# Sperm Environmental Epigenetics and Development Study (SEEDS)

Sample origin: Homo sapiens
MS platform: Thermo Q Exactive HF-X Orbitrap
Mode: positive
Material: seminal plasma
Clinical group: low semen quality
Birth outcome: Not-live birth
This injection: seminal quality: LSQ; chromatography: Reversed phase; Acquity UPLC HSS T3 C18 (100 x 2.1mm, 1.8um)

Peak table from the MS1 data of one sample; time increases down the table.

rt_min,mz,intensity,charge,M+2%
7.79,408.2380,1.6e6,1,-
7.79,695.3893,1.3e6,2,-
7.79,481.2621,1.2e6,-,-
7.79,472.2417,1.1e6,-,-
7.79,695.6409,1.0e6,-,-
7.79,629.6542,6.8e5,-,-
7.79,695.1384,6.4e5,-,-
7.82,704.8822,1.2e6,-,-
7.82,704.6311,9.4e5,-,-
7.85,163.9766,1.9e7,-,-
7.85,310.1886,1.1e7,-,-
7.85,394.2588,5.4e6,-,-
7.85,424.2693,4.1e6,-,-
7.85,757.3852,3.2e6,-,-
7.85,181.0836,1.1e6,-,-
7.85,213.1097,1.1e6,-,-
7.85,482.0268,6.5e5,-,-
7.87,611.6483,1.8e6,3,-
7.87,739.3805,1.4e6,-,-
7.87,739.1298,1.2e6,2,-
7.87,482.9209,9.5e5,-,-
7.87,195.0629,8.3e5,-,-
7.87,629.3196,6.7e5,-,-
7.87,705.6942,6.6e5,3,-
7.90,508.3020,3.4e6,-,-
7.90,479.2753,2.3e6,1,-
7.90,365.1934,1.2e6,-,-
7.90,908.4658,1.1e6,-,-
7.93,420.2743,4.2e6,-,-
7.93,481.3274,4.0e6,-,-
7.93,908.2645,1.0e6,-,-
7.93,908.0644,6.6e5,-,-
7.95,598.7950,1.4e6,2,-
7.95,665.0736,1.3e6,-,-
7.95,704.3796,9.1e5,-,-
7.98,328.1886,7.2e6,-,-
7.98,438.2487,3.8e6,-,-
7.98,700.1434,3.7e6,-,-
7.98,699.8921,3.5e6,2,-
7.98,699.6413,2.5e6,-,-
7.98,225.0434,2.3e6,-,-
7.98,599.0459,1.8e6,2,-
7.98,758.7832,1.2e6,-,-
7.98,560.1151,1.2e6,-,-
7.98,560.3159,9.2e5,-,-
7.98,405.6688,8.9e5,-,-
7.98,560.5167,8.8e5,-,-
8.01,479.3117,2.1e6,-,-
8.01,758.5825,9.7e5,-,-
8.01,174.0321,9.0e5,-,-
8.03,118.1227,1.5e7,-,-
8.03,255.1702,1.5e6,-,-
8.03,183.0993,8.3e5,-,-
8.06,796.2507,2.1e6,3,-
8.06,771.6467,1.9e6,-,-
8.06,771.8973,1.6e6,-,-
8.06,245.1572,1.5e6,-,-
8.06,796.0832,8.5e5,-,-
8.09,173.0289,1.9e7,-,-
8.09,163.9767,1.9e7,-,-
8.09,139.0730,1.8e7,-,-
8.09,196.0030,1.5e7,-,-
8.09,363.1776,3.0e6,-,-
8.09,796.4177,2.7e6,3,-
8.09,477.5242,1.8e6,2,-
8.09,955.5005,1.7e6,-,-
8.09,955.7011,1.6e6,-,-
8.09,955.2996,1.4e6,-,-
8.09,803.7554,1.2e6,3,-
8.09,682.9307,1.1e6,-,-
8.09,803.5884,1.1e6,3,-
8.09,323.1852,1.1e6,-,-
8.09,617.9198,1.1e6,-,-
8.09,305.1745,7.7e5,-,-
8.09,683.0740,7.3e5,-,-
8.09,956.1029,6.8e5,-,-
8.09,772.3989,6.6e5,-,-
8.09,952.5011,6.5e5,-,-
8.09,682.7875,6.4e5,-,-
8.11,327.1807,1.2e7,2,-
8.11,604.3123,4.4e6,-,-
8.11,477.7749,1.7e6,-,-
8.11,410.2536,1.6e6,1,-
8.11,454.3161,1.6e6,-,-
8.11,481.2910,1.2e6,-,-
8.11,793.4163,1.1e6,3,-
8.11,793.2484,7.9e5,3,-
8.11,951.8984,7.7e5,-,-
8.11,952.0989,6.5e5,-,-
8.11,618.3225,6.4e5,-,-
8.14,118.9792,1.2e7,-,-
8.14,207.0991,6.2e6,-,-
8.14,233.1571,5.1e6,2,-
8.14,699.8917,2.6e6,-,-
8.14,167.1067,2.0e6,-,-
8.14,699.6409,1.8e6,1,-
8.14,478.2782,1.7e6,-,-
8.14,185.1172,1.3e6,-,-
8.14,440.2643,1.2e6,-,-
8.14,231.1541,9.0e5,-,-
8.14,121.1013,7.7e5,-,-
8.14,115.0754,6.9e5,-,-
8.14,559.9144,6.7e5,-,-
8.14,136.0758,6.5e5,-,-
8.17,286.2011,1.1e7,1,-
8.17,602.2962,6.4e6,1,-
8.17,482.0266,4.7e6,-,-
8.17,163.0753,4.6e6,-,-
8.17,482.2771,4.5e6,-,-
8.17,955.9019,1.2e6,-,-
8.17,754.9834,9.0e5,-,-
8.17,532.2908,9.0e5,-,-
8.17,212.1281,7.9e5,-,-
8.19,665.0735,3.4e6,-,-
8.19,665.3246,2.5e6,-,-
8.19,481.3272,1.9e6,-,-
8.19,480.2592,1.8e6,-,-
8.22,538.2778,5.7e6,-,-
8.22,660.8225,1.4e6,-,-
8.22,497.0334,7.6e5,-,-
8.24,536.2622,9.3e6,-,-
8.24,661.0741,1.4e6,-,-
8.24,617.9206,1.2e6,-,-
8.24,422.2899,1.2e6,-,-
8.24,621.5226,1.0e6,-,-
8.24,621.9245,7.2e5,-,-
8.24,804.4245,7.0e5,-,-
8.27,135.0328,6.4e5,-,-
8.29,420.2743,3.1e6,1,-
8.29,175.0257,1.6e6,-,-
8.29,438.2485,1.2e6,-,-
8.29,497.2855,1.1e6,-,-
8.29,237.1096,9.9e5,-,-
8.29,569.3260,6.8e5,-,-
8.32,139.0730,2.1e7,-,-
8.32,163.9766,1.9e7,-,-
8.32,196.0029,1.5e7,-,-
8.32,166.9849,1.3e7,-,-
8.32,289.1833,4.8e6,-,-
8.32,396.2744,3.8e6,-,-
8.32,602.2965,1.6e6,-,-
8.32,621.7232,8.6e5,-,-
8.35,374.1709,7.4e6,1,-
8.35,319.1514,6.2e6,-,-
8.35,396.1529,5.9e6,1,-
8.35,286.2011,5.5e6,-,-
8.35,279.1590,5.2e6,-,-
8.35,482.0268,2.9e6,2,-
8.35,665.0737,2.3e6,2,-
8.35,452.2642,2.0e6,-,-
8.35,501.2791,1.8e6,-,-
8.35,664.8225,1.7e6,2,-
8.35,345.1671,1.6e6,-,-
8.35,512.2685,1.0e6,-,-
8.35,222.5757,6.9e5,-,-
8.37,365.1933,1.8e7,-,-
8.37,409.2195,1.0e7,-,-
8.37,503.2501,6.1e6,1,-
8.37,435.2853,5.6e6,-,-
8.37,310.7043,3.6e6,-,-
8.37,333.2058,3.2e6,-,-
8.37,315.1953,1.9e6,-,-
8.37,538.3013,1.4e6,-,-
8.37,567.3278,1.0e6,-,-
8.40,173.0288,2.0e7,-,-
8.40,166.9848,1.3e7,-,-
8.40,134.9965,7.6e6,-,-
8.40,103.0754,3.6e6,-,-
8.40,223.1304,6.9e5,-,-
8.42,516.2957,3.9e6,1,-
8.42,246.1649,1.6e6,-,-
8.45,964.8076,1.4e7,-,-
8.45,729.3523,8.1e6,-,-
8.45,461.3006,3.0e6,-,-
8.45,260.6724,2.8e6,-,-
8.45,181.0847,1.5e6,-,-
8.45,181.0287,1.4e6,-,-
8.45,454.2794,9.4e5,-,-
8.48,514.2799,1.5e7,1,-
8.48,737.0852,6.0e6,-,-
8.48,733.3435,5.2e6,-,-
8.50,195.0992,2.9e6,-,-
8.50,443.3191,1.7e6,2,-
8.50,574.2967,1.5e6,3,-
8.50,394.2585,1.4e6,-,-
8.50,181.0288,9.6e5,-,-
8.50,811.2221,6.4e5,-,-
8.53,303.2640,1.3e7,-,-
8.53,141.0545,1.0e6,-,-
8.53,679.3564,7.4e5,-,-
8.55,357.1881,5.9e6,-,-
8.55,496.2693,2.3e6,-,-
8.55,281.1746,1.7e6,-,-
8.55,263.1640,1.3e6,-,-
8.55,422.2899,7.8e5,-,-
8.55,235.0940,7.8e5,-,-
8.58,196.0029,1.7e7,-,-
8.58,315.1953,3.1e6,-,-
8.58,297.1847,2.7e6,-,-
8.58,140.0683,2.5e6,-,-
8.58,333.2058,2.3e6,-,-
8.58,505.2659,1.7e6,-,-
8.58,351.2164,1.7e6,-,-
8.61,376.2482,2.3e6,-,-
8.61,503.2502,1.3e6,-,-
8.61,510.2833,1.3e6,2,-
8.61,490.2913,1.3e6,-,-
8.61,532.2908,1.1e6,-,-
8.61,574.9685,1.1e6,-,-
8.61,536.2622,9.0e5,-,-
8.61,463.3167,8.4e5,-,-
8.64,134.9965,7.1e6,-,-
8.64,700.3799,1.1e6,-,-
8.66,139.0729,2.4e7,-,-
8.66,163.9766,2.1e7,-,-
8.66,166.9849,1.5e7,-,-
8.66,132.9583,1.3e7,-,-
8.66,172.0326,2.1e6,-,-
8.66,409.2195,2.1e6,-,-
8.66,547.3129,2.0e6,1,-
8.66,700.6317,1.2e6,-,-
8.66,793.9191,7.9e5,-,-
8.66,239.1252,6.8e5,-,-
8.69,289.1832,1.4e7,2,-
8.69,488.2754,2.0e6,-,-
8.69,584.2867,1.4e6,-,-
8.69,793.7520,8.7e5,-,-
8.69,952.3009,7.6e5,-,-
8.69,662.6034,6.8e5,-,-
8.71,118.9791,1.5e7,-,-
8.71,229.1410,3.8e6,1,-
8.71,275.6778,1.8e6,-,-
8.71,365.1932,1.0e6,-,-
8.71,297.6909,7.3e5,-,-
8.74,516.2959,4.3e6,1,-
8.74,624.3282,2.9e6,-,-
8.74,171.0335,2.3e6,-,-
8.74,538.2779,9.7e5,-,-
8.74,696.1438,6.6e5,-,-
8.77,173.0288,1.9e7,-,-
8.77,118.1226,1.7e7,-,-
8.77,134.9965,7.1e6,-,-
8.77,487.2552,6.0e6,1,-
8.77,163.1329,3.1e6,-,-
8.77,246.1650,1.8e6,-,-
8.77,584.4902,1.6e6,-,-
8.77,438.2850,9.6e5,-,-
8.79,265.1545,1.6e7,2,-
8.79,472.2807,5.2e6,-,-
8.79,310.2011,3.2e6,-,-
8.82,290.1910,9.8e6,2,-
8.82,330.2272,4.4e6,-,-
8.85,163.9766,2.1e7,-,-
8.85,371.1827,4.9e6,-,-
8.85,350.2323,2.8e6,-,-
8.85,161.0961,2.7e6,-,-
8.85,313.1796,1.0e6,-,-
8.87,183.0781,2.3e7,1,-
8.87,173.0288,1.9e7,-,-
8.87,98.9842,6.4e6,-,-
8.87,155.0468,2.4e6,-,-
8.87,174.0288,1.6e6,-,-
8.87,135.0328,6.5e5,-,-
8.90,547.3128,2.9e6,-,-
8.90,273.1670,1.2e6,-,-
8.90,479.2752,6.8e5,-,-
8.90,691.8932,6.4e5,-,-
8.93,266.1622,6.1e6,-,-
8.95,232.1618,1.8e7,2,-
8.95,389.1930,1.4e7,1,-
8.95,349.2005,1.3e7,1,-
8.95,331.1900,9.0e6,1,-
8.95,804.3725,6.3e6,1,-
8.95,798.1860,5.8e6,-,-
8.95,463.3163,5.1e6,1,-
8.95,551.3328,2.0e6,1,-
8.95,195.0868,1.2e6,-,-
8.95,505.2655,1.1e6,-,-
8.95,790.3861,7.7e5,-,-
8.98,182.1176,3.3e6,-,-
8.98,181.0710,8.6e5,-,-
9.00,741.3587,1.0e7,2,-
9.00,233.0784,8.2e6,-,-
9.00,741.1080,7.7e6,2,-
9.00,371.1827,5.5e6,-,-
9.00,593.2883,3.4e6,-,-
9.00,223.1304,2.6e6,-,-
9.00,213.1097,1.7e6,-,-
9.00,189.0374,1.5e6,-,-
9.00,149.0598,1.4e6,-,-
9.00,191.1042,1.2e6,-,-
9.00,435.3217,9.4e5,1,-
9.00,151.1119,8.4e5,-,-
9.00,593.8904,8.2e5,-,-
9.03,409.1896,2.3e7,-,-
9.03,273.1847,1.7e7,-,-
9.03,91.0543,4.4e6,-,-
9.03,456.2414,3.4e6,-,-
9.03,95.0856,3.2e6,-,-
9.03,105.0700,3.0e6,-,-
9.03,81.0699,2.7e6,-,-
9.03,696.1441,2.3e6,-,-
9.03,695.8934,2.3e6,-,-
9.03,193.1221,1.7e6,-,-
9.03,257.1357,1.6e6,-,-
9.03,163.0605,1.5e6,-,-
9.03,420.2379,1.4e6,-,-
9.03,375.2138,1.3e6,-,-
9.03,93.0700,1.1e6,-,-
9.03,109.0649,9.9e5,-,-
9.03,121.0649,7.2e5,-,-
9.03,179.1053,6.8e5,-,-
9.05,538.3014,3.0e6,1,91
9.05,552.3172,2.0e6,-,-
9.05,378.2636,8.3e5,-,-
9.10,211.0941,1.7e7,-,-
9.10,233.1698,1.6e7,-,-
9.10,472.2672,5.1e6,-,-
9.10,217.1435,4.3e6,-,-
9.10,203.1278,2.1e6,-,-
9.10,300.2168,1.8e6,-,-
9.10,125.0962,1.5e6,-,-
9.10,481.2913,7.7e5,-,-
9.13,741.3589,7.4e6,1,-
9.13,741.6095,6.3e6,-,-
9.13,593.4890,3.2e6,-,-
9.13,593.0879,2.3e6,-,-
9.13,742.1109,2.3e6,-,-
9.13,826.4025,9.9e5,-,-
9.15,173.0288,1.9e7,-,-
9.15,166.9849,1.6e7,-,-
9.15,419.7459,6.2e6,2,-
9.15,245.1536,2.9e6,-,-
9.15,696.3955,1.0e6,-,-
9.18,373.1984,3.3e6,-,-
9.18,321.1671,2.1e6,-,-
9.18,435.2490,1.8e6,-,-
9.18,553.3487,9.8e5,-,-
9.18,397.2534,8.7e5,-,-
9.20,313.1797,1.7e7,1,-
9.20,331.1902,1.6e7,1,-
9.20,345.1671,1.5e7,-,-
9.20,305.1746,9.6e6,-,-
9.20,540.2960,2.7e6,-,-
9.20,287.1640,2.2e6,-,-
9.20,661.3257,1.3e6,-,-
9.20,661.0748,1.2e6,-,-
9.20,164.9804,1.1e6,-,-
9.20,554.3326,1.0e6,-,-
9.20,472.2800,9.9e5,-,-
9.20,410.7408,9.2e5,-,-
9.20,798.9942,9.1e5,-,-
9.23,754.9742,2.5e6,-,-
9.23,552.3172,2.3e6,1,-
9.23,83.0855,1.7e6,-,-
9.23,401.7356,1.6e6,-,-
9.23,448.2696,9.9e5,-,-
9.25,195.0992,1.9e7,1,-
9.25,310.2011,1.7e7,-,-
9.25,411.2053,1.3e7,-,-
9.25,187.1329,1.1e7,1,-
9.25,261.1848,4.9e6,-,-
9.25,91.0543,3.3e6,-,-
9.25,145.1013,2.5e6,-,-
9.25,131.0857,2.4e6,-,-
9.25,105.0700,2.1e6,-,-
9.25,119.0856,1.6e6,-,-
9.25,107.0856,1.5e6,-,-
9.25,259.1692,1.4e6,-,-
9.25,94.0414,1.2e6,-,-
9.25,133.1013,8.6e5,-,-
9.25,474.2829,6.5e5,-,-
9.27,109.1013,1.7e7,1,-
9.27,243.0903,4.9e6,-,-
9.27,155.1067,4.7e6,-,-
9.27,213.1097,2.2e6,-,-
9.27,127.1119,1.8e6,-,-
9.27,172.1332,1.7e6,-,-
9.27,258.0548,1.7e6,-,-
9.27,290.0809,1.7e6,-,-
9.27,137.0962,1.4e6,-,-
9.27,261.0630,1.2e6,-,-
9.27,209.1148,1.2e6,-,-
9.27,281.0861,9.2e5,-,-
9.27,190.1438,9.0e5,-,-
9.30,492.3069,2.0e7,-,-
9.30,259.0626,3.2e6,-,-
9.30,173.1173,2.4e6,-,-
9.30,163.0390,2.0e6,-,-
9.30,237.1096,1.5e6,-,-
9.32,784.9182,9.1e6,2,-
9.32,429.2672,3.3e6,2,-
9.32,299.2004,3.0e6,-,-
9.32,825.6826,2.5e6,2,-
9.32,163.0754,1.5e6,-,-
9.32,185.0574,1.5e6,-,-
9.32,420.7539,1.4e6,-,-
9.32,235.1303,1.2e6,-,-
9.32,409.1897,1.0e6,-,-
9.35,785.1688,1.6e7,2,-
